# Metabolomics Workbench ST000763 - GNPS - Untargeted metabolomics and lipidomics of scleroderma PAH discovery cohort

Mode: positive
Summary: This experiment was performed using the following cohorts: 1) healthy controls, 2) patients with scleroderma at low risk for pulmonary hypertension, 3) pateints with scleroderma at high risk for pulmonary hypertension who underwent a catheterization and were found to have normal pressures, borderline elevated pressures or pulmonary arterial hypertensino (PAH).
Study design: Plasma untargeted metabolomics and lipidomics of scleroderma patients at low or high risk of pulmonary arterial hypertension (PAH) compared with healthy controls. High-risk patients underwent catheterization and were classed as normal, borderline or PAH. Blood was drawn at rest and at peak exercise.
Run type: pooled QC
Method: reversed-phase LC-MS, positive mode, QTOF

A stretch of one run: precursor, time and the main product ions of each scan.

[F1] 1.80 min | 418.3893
```
59.064 [2]
83.087 [3]
88.077 [2]
88.115 [4]
100.112 [66]
120.087 [2]
147.079 [5]
159.081 [5]
177.093 [2]
195.111 [2]
249.115 [4]
289.142 [4]
319.198 [6]
345.212 [10]
358.173 [8]
377.083 [2]
383.330 [2]
418.389 [100]
```

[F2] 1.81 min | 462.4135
```
83.087 [3]
100.113 [23]
119.084 [2]
223.047 [1]
239.060 [2]
281.179 [2]
282.182 [4]
343.193 [3]
389.258 [2]
401.197 [3]
402.205 [17]
402.249 [4]
417.218 [8]
427.284 [3]
427.319 [1]
444.350 [5]
445.112 [6]
445.197 [5]
445.219 [7]
445.234 [5]
445.326 [4]
462.416 [100]
```

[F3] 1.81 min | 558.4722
```
127.110 [7]
133.103 [3]
161.129 [3]
189.162 [5]
207.175 [8]
225.181 [5]
245.226 [9]
261.204 [4]
263.236 [19]
281.247 [100]
299.257 [21]
317.269 [53]
377.378 [3]
415.217 [3]
417.294 [9]
487.414 [5]
505.419 [10]
505.438 [5]
523.435 [43]
541.320 [5]
541.444 [33]
558.468 [58]
```

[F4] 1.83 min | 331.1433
```
98.983 [4]
149.022 [4]
150.026 [2]
176.987 [3]
205.102 [6]
220.125 [67]
222.133 [3]
223.146 [4]
235.148 [100]
237.164 [2]
281.107 [3]
313.136 [11]
314.146 [6]
331.145 [19]
```

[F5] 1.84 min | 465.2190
```
119.087 [9]
131.086 [7]
149.051 [3]
167.068 [4]
197.073 [9]
205.100 [3]
207.114 [3]
213.052 [6]
220.124 [34]
223.149 [12]
225.068 [8]
235.148 [100]
237.163 [30]
249.162 [3]
259.011 [14]
281.111 [13]
299.121 [7]
313.135 [13]
331.145 [54]
409.116 [6]
448.354 [6]
465.223 [19]
```

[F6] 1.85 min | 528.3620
```
89.061 [2]
104.111 [3]
131.010 [1]
133.086 [3]
134.090 [1]
135.084 [1]
161.019 [2]
177.111 [1]
219.054 [2]
279.239 [1]
327.194 [1]
328.204 [6]
329.210 [7]
339.291 [5]
345.307 [1]
353.132 [2]
387.300 [2]
425.259 [2]
469.293 [40]
487.202 [25]
511.406 [4]
528.364 [100]
```

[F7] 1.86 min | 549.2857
```
59.063 [11]
104.108 [1]
119.086 [4]
120.089 [2]
133.065 [1]
184.076 [2]
185.079 [1]
235.150 [1]
263.130 [1]
379.106 [1]
397.209 [1]
398.207 [2]
412.190 [1]
435.167 [2]
437.194 [3]
489.314 [1]
490.248 [2]
493.227 [1]
531.369 [1]
532.278 [19]
547.559 [1]
549.288 [100]
```

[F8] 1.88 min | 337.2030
```
89.060 [16]
90.066 [12]
122.978 [7]
135.980 [7]
139.005 [6]
151.097 [31]
152.099 [14]
156.978 [6]
170.163 [6]
170.991 [18]
197.008 [7]
225.041 [6]
235.107 [6]
236.141 [8]
254.153 [14]
277.077 [5]
279.097 [24]
295.169 [5]
295.205 [7]
319.194 [100]
320.293 [21]
337.202 [6]
```

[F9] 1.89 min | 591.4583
```
59.064 [3]
100.113 [7]
101.109 [12]
165.030 [3]
183.042 [6]
229.003 [28]
230.006 [6]
379.105 [3]
380.112 [4]
435.169 [49]
436.173 [100]
491.233 [9]
492.233 [25]
533.349 [6]
555.433 [3]
573.438 [3]
591.460 [39]
```

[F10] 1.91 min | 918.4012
```
104.107 [2]
498.162 [2]
510.322 [2]
510.358 [28]
521.132 [3]
532.332 [33]
533.332 [2]
534.356 [3]
594.170 [14]
638.161 [89]
656.140 [3]
753.451 [4]
918.393 [100]
```

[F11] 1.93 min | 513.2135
```
184.074 [4]
185.077 [4]
186.077 [3]
457.151 [100]
478.395 [2]
510.353 [2]
513.216 [39]
```

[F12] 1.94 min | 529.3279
```
104.108 [7]
133.086 [2]
162.948 [1]
327.287 [4]
327.302 [2]
328.205 [1]
329.207 [6]
330.209 [4]
433.210 [2]
445.203 [4]
473.117 [2]
473.128 [5]
489.223 [2]
490.789 [3]
492.276 [2]
492.333 [3]
492.355 [7]
499.796 [4]
512.196 [3]
512.410 [2]
527.643 [2]
529.332 [100]
```

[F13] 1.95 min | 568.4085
```
104.107 [3]
184.073 [11]
492.345 [7]
510.356 [100]
568.407 [13]
```

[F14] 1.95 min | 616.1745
```
133.089 [1]
416.256 [2]
417.262 [1]
498.154 [1]
557.163 [14]
599.467 [1]
616.177 [100]
```

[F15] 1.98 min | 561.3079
```
59.063 [11]
532.340 [2]
561.307 [100]
```

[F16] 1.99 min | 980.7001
```
473.266 [5]
492.343 [12]
532.338 [100]
980.694 [69]
```

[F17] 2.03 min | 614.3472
```
89.060 [10]
104.109 [6]
133.085 [16]
177.113 [9]
221.134 [4]
262.078 [4]
271.268 [6]
415.255 [61]
451.221 [21]
473.264 [34]
509.407 [4]
532.337 [100]
554.235 [6]
554.260 [24]
554.320 [13]
555.161 [9]
573.204 [4]
578.482 [5]
579.490 [9]
596.494 [4]
597.454 [41]
597.507 [4]
```

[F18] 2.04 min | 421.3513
```
89.062 [15]
129.017 [13]
133.084 [16]
146.982 [6]
177.108 [22]
195.122 [9]
213.071 [7]
239.147 [100]
256.998 [37]
326.063 [11]
338.161 [23]
386.278 [12]
421.357 [59]
```

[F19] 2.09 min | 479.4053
```
59.063 [9]
88.108 [1]
133.080 [1]
419.279 [2]
443.390 [5]
444.337 [1]
479.399 [100]
```

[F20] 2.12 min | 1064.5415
```
531.273 [22]
576.330 [100]
1064.535 [13]
```

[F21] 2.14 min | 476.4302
```
83.088 [2]
100.113 [27]
195.121 [3]
295.194 [50]
296.197 [100]
355.215 [12]
355.253 [2]
356.219 [34]
356.255 [8]
364.179 [3]
377.318 [3]
415.278 [3]
416.236 [3]
416.278 [5]
432.326 [3]
476.432 [93]
```

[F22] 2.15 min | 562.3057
```
74.097 [58]
119.087 [14]
162.952 [8]
251.199 [6]
263.131 [10]
341.306 [13]
377.089 [5]
395.105 [6]
397.200 [7]
411.184 [7]
433.151 [29]
441.201 [26]
449.181 [6]
452.168 [14]
489.227 [9]
502.253 [28]
503.251 [100]
527.419 [11]
531.271 [63]
545.277 [7]
545.312 [5]
545.418 [11]
```

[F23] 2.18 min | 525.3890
```
86.098 [2]
125.000 [3]
184.074 [100]
185.077 [28]
465.330 [2]
507.363 [8]
```

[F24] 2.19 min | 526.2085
```
184.073 [26]
185.075 [11]
186.077 [6]
223.048 [3]
279.111 [4]
327.199 [5]
397.063 [3]
453.124 [12]
508.374 [4]
509.186 [100]
526.208 [13]
```

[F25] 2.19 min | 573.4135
```
289.138 [1]
317.190 [1]
439.358 [1]
453.185 [27]
513.206 [1]
513.237 [1]
513.251 [1]
513.327 [12]
532.169 [2]
537.358 [1]
537.423 [1]
541.394 [1]
555.438 [5]
573.417 [100]
```

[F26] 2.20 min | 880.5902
```
119.085 [9]
133.065 [4]
151.094 [7]
333.298 [3]
333.312 [5]
350.323 [9]
350.342 [3]
397.197 [9]
531.271 [100]
546.350 [6]
548.302 [42]
548.332 [11]
554.254 [4]
624.188 [6]
624.343 [4]
760.511 [13]
818.577 [4]
819.560 [6]
820.558 [24]
820.583 [5]
863.607 [5]
880.588 [38]
```

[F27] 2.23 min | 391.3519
```
59.062 [28]
113.131 [3]
149.023 [100]
159.015 [3]
167.034 [11]
235.144 [5]
261.149 [2]
279.159 [8]
279.240 [4]
290.134 [2]
331.149 [4]
391.357 [76]
```

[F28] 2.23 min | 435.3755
```
59.062 [13]
59.071 [2]
80.947 [5]
84.086 [5]
101.118 [4]
129.013 [6]
131.078 [3]
159.017 [5]
161.130 [5]
165.031 [3]
183.038 [31]
229.000 [69]
263.197 [6]
279.213 [12]
352.199 [24]
377.206 [32]
381.316 [8]
399.329 [33]
400.272 [16]
417.333 [23]
417.347 [5]
435.379 [100]
```

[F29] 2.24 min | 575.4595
```
59.065 [2]
100.112 [3]
101.110 [3]
119.084 [2]
295.247 [3]
319.177 [3]
323.277 [8]
411.173 [26]
424.231 [3]
431.355 [5]
443.379 [3]
453.171 [6]
455.170 [9]
515.221 [7]
515.341 [8]
531.287 [2]
539.456 [5]
540.294 [12]
543.397 [9]
557.456 [21]
558.302 [12]
575.464 [100]
```

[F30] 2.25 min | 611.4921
```
184.073 [8]
279.235 [9]
280.239 [8]
295.195 [100]
295.232 [3]
296.226 [3]
315.237 [3]
355.219 [5]
391.358 [3]
404.361 [8]
411.158 [3]
506.369 [4]
522.442 [2]
524.367 [12]
524.388 [8]
540.456 [5]
551.431 [88]
558.462 [19]
576.468 [36]
593.480 [3]
594.479 [30]
611.484 [9]
```

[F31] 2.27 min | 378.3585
```
83.088 [1]
88.112 [1]
89.060 [1]
100.112 [5]
151.096 [8]
201.041 [4]
235.105 [1]
256.966 [4]
257.965 [5]
279.093 [36]
279.173 [1]
284.969 [1]
295.143 [1]
295.178 [1]
295.218 [2]
296.193 [1]
297.008 [1]
319.199 [1]
333.302 [3]
343.234 [2]
361.293 [2]
378.359 [100]
```

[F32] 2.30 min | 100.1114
```
53.042 [4]
55.058 [100]
83.088 [78]
100.114 [72]
```

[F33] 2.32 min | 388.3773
```
55.060 [3]
83.087 [8]
88.115 [3]
100.113 [100]
101.065 [2]
111.044 [3]
129.057 [10]
133.086 [3]
147.071 [2]
241.185 [3]
259.190 [6]
328.222 [3]
328.238 [4]
353.342 [8]
371.229 [13]
371.286 [4]
371.319 [23]
388.379 [76]
```

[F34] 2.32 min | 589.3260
```
59.064 [12]
531.266 [1]
546.352 [1]
571.433 [1]
587.449 [1]
589.328 [100]
```

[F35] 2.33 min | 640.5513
```
100.112 [1]
263.243 [2]
279.234 [6]
281.247 [2]
295.238 [2]
297.240 [3]
315.249 [2]
317.267 [2]
362.240 [2]
391.367 [3]
435.336 [1]
435.357 [2]
489.183 [2]
525.376 [1]
559.478 [6]
577.484 [21]
580.276 [2]
595.497 [7]
605.434 [1]
622.431 [2]
623.303 [9]
640.551 [100]
```

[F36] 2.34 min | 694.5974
```
83.087 [1]
100.113 [12]
155.008 [1]
184.073 [1]
279.238 [1]
407.257 [1]
524.382 [1]
579.534 [33]
595.510 [1]
616.439 [1]
633.439 [2]
634.345 [2]
634.386 [2]
634.444 [15]
636.429 [1]
636.481 [1]
694.597 [100]
```

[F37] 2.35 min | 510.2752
```
104.107 [22]
124.997 [7]
131.085 [3]
184.074 [100]
220.124 [16]
223.150 [8]
225.061 [8]
235.148 [57]
237.160 [11]
237.179 [8]
251.157 [5]
281.104 [7]
299.108 [4]
313.135 [14]
327.299 [4]
331.143 [49]
465.224 [27]
492.344 [53]
510.283 [31]
```

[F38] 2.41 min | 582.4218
```
104.107 [2]
184.073 [11]
506.362 [8]
524.371 [100]
582.424 [13]
```

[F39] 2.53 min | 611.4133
```
59.061 [2]
164.930 [1]
219.173 [1]
279.232 [5]
280.238 [5]
281.253 [1]
356.068 [2]
404.358 [1]
506.341 [1]
507.199 [4]
524.377 [13]
551.356 [1]
558.459 [5]
576.461 [8]
576.486 [5]
594.442 [1]
594.483 [10]
609.481 [1]
611.416 [100]
```

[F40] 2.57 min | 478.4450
```
88.079 [4]
88.113 [89]
336.185 [3]
387.146 [5]
415.353 [12]
418.149 [11]
418.190 [19]
478.445 [100]
```

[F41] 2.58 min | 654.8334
```
337.023 [5]
393.086 [5]
469.118 [3]
525.179 [15]
526.183 [3]
581.242 [52]
582.246 [13]
637.304 [100]
638.309 [40]
654.831 [3]
```

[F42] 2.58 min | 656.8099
```
337.023 [3]
393.087 [3]
525.181 [9]
526.189 [3]
527.182 [7]
581.241 [39]
582.245 [8]
583.248 [33]
637.305 [94]
638.303 [4]
639.310 [100]
640.315 [6]
648.290 [3]
654.328 [13]
656.806 [28]
```

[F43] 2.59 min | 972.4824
```
525.178 [2]
581.242 [16]
637.304 [100]
638.309 [2]
654.332 [32]
972.479 [24]
```

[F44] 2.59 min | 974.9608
```
581.239 [14]
582.240 [2]
637.305 [100]
638.307 [10]
639.309 [7]
640.315 [4]
654.327 [24]
655.331 [2]
659.287 [74]
966.452 [3]
974.955 [73]
```

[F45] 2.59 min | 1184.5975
```
119.085 [3]
397.201 [6]
411.180 [3]
531.274 [100]
548.299 [12]
637.304 [6]
1184.597 [40]
```

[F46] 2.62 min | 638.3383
```
337.024 [8]
338.027 [4]
393.086 [6]
394.089 [5]
469.116 [3]
470.120 [5]
525.179 [10]
526.183 [28]
581.241 [17]
582.245 [100]
621.309 [3]
```

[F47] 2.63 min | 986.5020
```
581.244 [14]
637.304 [100]
654.328 [17]
659.286 [4]
660.282 [2]
676.255 [3]
682.362 [93]
986.495 [34]
```

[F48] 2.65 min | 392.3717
```
71.087 [1]
100.115 [1]
149.023 [18]
150.026 [11]
151.096 [10]
168.040 [4]
195.124 [2]
196.124 [3]
261.149 [2]
271.940 [5]
309.157 [2]
309.198 [5]
332.258 [2]
347.195 [1]
347.320 [1]
357.300 [4]
392.376 [100]
```

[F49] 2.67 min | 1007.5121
```
369.295 [100]
370.303 [76]
371.304 [53]
477.237 [22]
553.254 [6]
637.283 [7]
637.307 [41]
654.327 [20]
655.343 [12]
659.311 [7]
682.366 [9]
724.369 [18]
724.425 [23]
736.272 [9]
736.427 [6]
737.261 [7]
887.677 [7]
947.340 [4]
947.505 [70]
947.655 [6]
947.685 [6]
1007.505 [9]
```

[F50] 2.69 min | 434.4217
```
88.076 [14]
88.114 [100]
100.112 [4]
119.086 [3]
185.084 [2]
211.072 [3]
351.202 [5]
361.188 [2]
378.095 [5]
381.299 [3]
399.278 [2]
399.314 [6]
399.376 [2]
416.293 [3]
416.359 [5]
417.218 [7]
417.243 [2]
417.297 [3]
417.327 [2]
417.346 [3]
417.383 [2]
434.421 [82]
```

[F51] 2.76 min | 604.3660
```
74.098 [31]
119.084 [2]
133.064 [1]
263.127 [1]
323.276 [2]
397.199 [2]
411.189 [1]
517.257 [1]
531.270 [13]
544.191 [1]
559.307 [1]
602.408 [1]
602.453 [2]
604.364 [100]
```

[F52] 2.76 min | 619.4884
```
88.077 [2]
88.113 [9]
89.116 [2]
119.086 [2]
263.128 [1]
339.250 [11]
398.205 [1]
531.274 [1]
532.275 [10]
617.515 [1]
619.491 [100]
```

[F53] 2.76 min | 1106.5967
```
119.087 [3]
263.134 [3]
397.206 [3]
411.178 [5]
531.273 [100]
576.331 [77]
1106.596 [18]
```

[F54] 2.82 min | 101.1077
```
54.052 [1]
55.056 [19]
56.061 [37]
59.063 [36]
60.051 [3]
83.084 [1]
84.092 [37]
101.111 [100]
```

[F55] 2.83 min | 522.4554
```
84.080 [4]
101.115 [4]
184.072 [26]
187.146 [4]
205.165 [3]
227.096 [4]
237.170 [4]
247.222 [3]
259.163 [4]
345.283 [6]
357.285 [4]
403.359 [5]
407.303 [6]
451.388 [8]
469.406 [52]
487.338 [7]
487.414 [69]
504.327 [3]
504.350 [10]
504.401 [22]
505.238 [3]
505.429 [100]
```

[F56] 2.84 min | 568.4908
```
95.088 [3]
121.103 [3]
131.081 [3]
265.217 [3]
279.237 [4]
293.251 [3]
327.208 [6]
399.361 [6]
417.366 [2]
417.375 [4]
448.342 [8]
449.245 [3]
487.424 [7]
487.439 [3]
497.433 [19]
505.420 [5]
506.272 [4]
515.442 [35]
533.454 [100]
551.460 [37]
551.489 [10]
```

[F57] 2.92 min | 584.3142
```
100.114 [3]
107.052 [3]
131.085 [2]
144.058 [2]
159.080 [18]
175.018 [5]
183.120 [1]
231.075 [8]
253.124 [2]
351.197 [7]
483.191 [14]
503.446 [2]
539.254 [72]
549.448 [2]
567.457 [5]
584.313 [100]
```

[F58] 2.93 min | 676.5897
```
83.084 [2]
100.112 [13]
132.137 [2]
145.095 [1]
184.071 [8]
498.141 [1]
534.269 [3]
557.148 [2]
559.472 [4]
598.418 [2]
616.173 [52]
616.413 [7]
616.437 [4]
617.184 [1]
640.463 [1]
659.404 [3]
676.587 [100]
```

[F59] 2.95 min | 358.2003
```
91.062 [4]
149.021 [2]
152.063 [7]
165.069 [3]
196.916 [3]
215.029 [2]
228.093 [7]
229.036 [6]
247.051 [8]
256.961 [18]
256.974 [12]
297.992 [3]
313.143 [11]
341.097 [100]
341.301 [3]
358.198 [15]
```

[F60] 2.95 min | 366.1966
```
88.112 [29]
139.014 [13]
149.025 [5]
201.046 [16]
223.090 [10]
279.090 [100]
282.173 [11]
366.195 [40]
```

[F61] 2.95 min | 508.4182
```
88.114 [18]
89.057 [2]
100.114 [6]
124.994 [1]
133.084 [15]
177.110 [2]
409.240 [10]
455.369 [8]
455.385 [3]
473.406 [6]
491.288 [23]
508.412 [100]
```

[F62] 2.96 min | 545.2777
```
144.944 [2]
165.032 [5]
183.041 [14]
229.002 [34]
379.105 [10]
433.783 [3]
435.168 [100]
545.276 [36]
```

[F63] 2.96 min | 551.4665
```
59.066 [4]
101.114 [6]
119.088 [15]
120.091 [9]
265.219 [9]
309.122 [5]
321.283 [12]
365.327 [6]
400.208 [6]
417.366 [15]
431.254 [12]
473.434 [6]
491.264 [10]
497.426 [6]
497.448 [14]
497.457 [10]
515.448 [6]
533.450 [100]
533.471 [17]
534.275 [66]
534.292 [49]
534.310 [7]
```
